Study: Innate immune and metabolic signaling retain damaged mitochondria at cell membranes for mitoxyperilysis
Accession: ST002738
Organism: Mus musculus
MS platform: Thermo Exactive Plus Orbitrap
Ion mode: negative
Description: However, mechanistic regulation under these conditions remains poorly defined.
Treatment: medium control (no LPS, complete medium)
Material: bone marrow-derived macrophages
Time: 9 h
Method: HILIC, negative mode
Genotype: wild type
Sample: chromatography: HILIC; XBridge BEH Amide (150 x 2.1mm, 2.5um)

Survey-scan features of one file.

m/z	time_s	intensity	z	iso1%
126.9956	258	3.9e5	-	-
161.9136	258	1.5e5	-	-
128.9926	258	9.9e4	-	-
320.1350	258	6.1e4	-	-
61.9928	260	1.8e5	-	-
61.9825	260	1.5e5	-	-
62.0006	260	9.2e4	-	-
61.9831	260	7.3e4	-	-
61.9746	260	7.2e4	-	-
134.8650	262	2.6e5	-	-
168.9894	262	1.8e5	-	-
61.9948	262	4.4e4	-	-
132.8679	265	6.4e5	-	-
180.0336	265	5.1e5	1	5
62.9848	265	5.0e5	-	-
134.8660	265	1.8e5	-	-
221.8744	265	1.2e5	-	-
136.8631	265	1.2e5	-	-
159.8867	265	9.0e4	-	-
150.9210	265	8.9e4	-	-
223.8723	265	5.8e4	-	-
221.8003	265	4.5e4	-	-
248.8933	265	4.4e4	-	-
281.0591	267	2.7e5	2	18
61.9749	267	1.2e5	-	-
62.0008	267	1.0e5	-	-
61.9985	267	5.2e4	-	-
353.0490	270	1.4e6	1	18
283.1103	270	8.0e5	1	13
165.0227	270	3.6e5	1	4
79.9565	270	4.2e4	-	-
185.0278	272	6.2e5	1	6
263.0229	272	5.3e5	1	9
256.0284	272	5.0e5	-	-
202.0543	272	2.4e5	-	-
155.0350	272	6.1e4	-	-
413.2005	272	5.3e4	-	-
230.9966	272	4.4e4	-	-
165.0409	275	1.1e6	1	3
149.0608	275	9.1e5	1	7
188.0388	275	8.2e5	-	-
339.3270	275	5.8e5	1	21
156.9965	275	3.0e5	-	-
155.0020	275	2.5e5	1	3
241.2172	275	2.0e5	1	14
151.0071	275	1.4e5	-	-
151.0401	275	1.2e5	-	-
225.0619	275	1.2e5	-	-
166.0404	275	7.7e4	-	-
169.8336	275	7.2e4	-	-
132.9698	275	6.6e4	-	-
123.9790	275	5.0e4	-	-
199.1704	277	5.7e5	1	10
311.2955	277	4.2e5	1	22
325.3112	277	2.6e5	1	21
200.0024	277	1.9e5	-	-
228.0699	277	1.5e5	-	-
167.0020	277	1.1e5	-	-
239.2015	277	1.1e5	1	19
199.0167	277	1.0e5	-	-
297.2797	277	8.8e4	1	18
174.0229	277	8.6e4	-	-
164.9864	277	8.0e4	-	-
309.2800	277	5.9e4	-	-
289.0868	277	5.3e4	-	-
169.0507	277	5.2e4	-	-
133.9918	280	7.9e5	-	-
434.2372	280	5.0e5	1	27
136.9915	280	4.8e5	-	-
217.1081	280	3.9e5	1	10
249.1529	280	3.4e5	1	11
182.0460	280	2.6e5	1	7
472.3464	280	1.2e5	-	-
199.0282	280	1.1e5	-	-
446.3309	280	9.2e4	-	-
483.1692	280	6.6e4	-	-
80.9649	280	6.1e4	-	-
235.1010	280	4.6e4	-	-
152.9864	282	1.2e6	1	2
473.2180	282	9.8e5	1	25
449.1737	282	8.5e5	1	22
697.4712	282	2.6e5	1	45
303.2328	282	1.9e5	1	18
410.2371	282	1.3e5	1	20
164.0176	282	7.4e4	-	-
127.0401	282	6.3e4	-	-
414.2684	282	6.1e4	1	32
436.2527	282	5.9e4	-	-
83.0500	282	5.8e4	-	-
120.9601	282	5.5e4	-	-
416.2840	282	5.2e4	-	-
221.0670	282	4.9e4	-	-
329.2487	282	4.8e4	1	35
567.5363	282	4.5e4	1	46
281.2486	285	1.1e6	1	15
197.0490	285	6.3e5	1	5
197.0586	285	1.5e5	-	-
155.1442	285	9.6e4	-	-
412.2527	285	7.6e4	-	-
94.9905	285	5.5e4	-	-
195.0663	285	5.4e4	-	-
269.2484	287	5.2e5	1	15
241.9962	287	4.9e5	2	15
386.2371	287	3.6e5	1	17
213.0769	287	2.4e5	1	8
242.9945	287	1.6e5	2	20
173.0142	287	1.3e5	-	-
374.2370	287	1.3e5	1	23
669.4381	287	9.3e4	1	31
279.2328	287	7.9e4	1	18
183.0333	287	7.0e4	-	-
376.2526	287	6.9e4	-	-
175.0112	287	6.6e4	-	-
135.0452	287	5.8e4	-	-
139.9990	287	4.9e4	-	-
169.0871	287	4.4e4	-	-
263.1050	287	4.1e4	-	-
384.2213	287	4.1e4	-	-
360.2215	290	1.1e6	1	18
140.9864	290	3.3e5	-	-
213.1860	290	1.7e5	1	16
112.9856	290	1.3e5	-	-
129.0306	290	1.2e5	-	-
182.9886	290	1.0e5	-	-
327.2329	290	9.4e4	1	20
319.2409	290	4.8e4	1	21
293.0796	290	4.7e4	-	-
121.0296	292	6.6e5	1	5
334.2057	292	4.0e5	1	16
138.0197	292	2.6e5	1	5
193.0904	292	1.6e5	-	-
539.5037	292	8.7e4	1	32
206.9751	292	5.5e4	-	-
287.1053	292	4.3e4	-	-
135.9710	295	9.0e5	-	-
155.0463	295	6.6e5	-	-
229.0387	295	4.3e5	1	5
114.9363	295	4.2e5	-	-
253.2173	295	3.4e5	1	14
241.2172	295	2.7e5	1	13
215.9992	295	2.6e5	2	18
511.4727	295	1.2e5	1	36
215.0514	295	1.1e5	1	18
158.8709	295	1.0e5	-	-
325.1423	295	8.9e4	1	21
233.0277	295	6.8e4	-	-
198.0022	295	6.3e4	-	-
197.9998	295	6.1e4	-	-
146.9660	295	5.1e4	-	-
291.2093	295	4.8e4	-	-
169.8336	295	4.8e4	-	-
351.2208	295	4.6e4	-	-
234.1140	295	4.4e4	-	-
383.1842	295	4.2e4	-	-
185.0125	297	2.0e5	-	-
160.8679	297	6.7e4	-	-
126.9050	297	6.1e4	-	-
399.2155	297	5.9e4	1	24
187.0612	297	5.1e4	-	-
267.1116	297	4.7e4	-	-
141.1284	297	4.6e4	-	-
286.0750	297	4.3e4	-	-
165.0227	300	3.6e5	1	5
181.0177	300	4.9e4	-	-
114.0197	302	1.2e6	-	-
227.2017	302	1.1e6	1	14
127.1129	302	8.9e5	1	6
351.0334	302	7.1e5	1	16
341.1373	302	5.2e5	1	14
129.1286	302	3.7e5	1	5
341.1736	302	1.2e5	1	17
368.1562	302	7.2e4	-	-
179.0748	302	6.3e4	-	-
463.1528	302	5.4e4	-	-
97.0658	302	4.5e4	-	-
305.1605	302	4.4e4	-	-
295.0952	302	4.1e4	-	-
399.1792	305	1.2e5	-	-
199.1703	307	7.5e5	1	9
426.1981	307	2.1e5	-	-
426.2345	307	7.0e4	-	-
355.1530	307	6.2e4	-	-
185.1548	312	1.3e6	-	-
79.9560	312	1.0e6	-	-
215.9992	312	1.0e6	-	-
127.0402	312	6.7e5	-	-
155.1078	312	6.5e5	-	-
229.1080	312	3.9e5	-	-
137.9867	312	3.6e5	-	-
141.0559	312	3.0e5	-	-
197.1547	312	2.9e5	-	-
255.1965	312	2.9e5	-	-
169.1237	312	1.4e5	-	-
449.2493	314	1.4e6	2	34
529.2564	314	1.3e6	-	-
187.1341	314	1.3e6	-	-
103.0401	314	1.3e6	-	-
239.0595	314	1.2e6	-	-
169.0872	314	1.1e6	-	-
83.9911	314	1.0e6	-	-
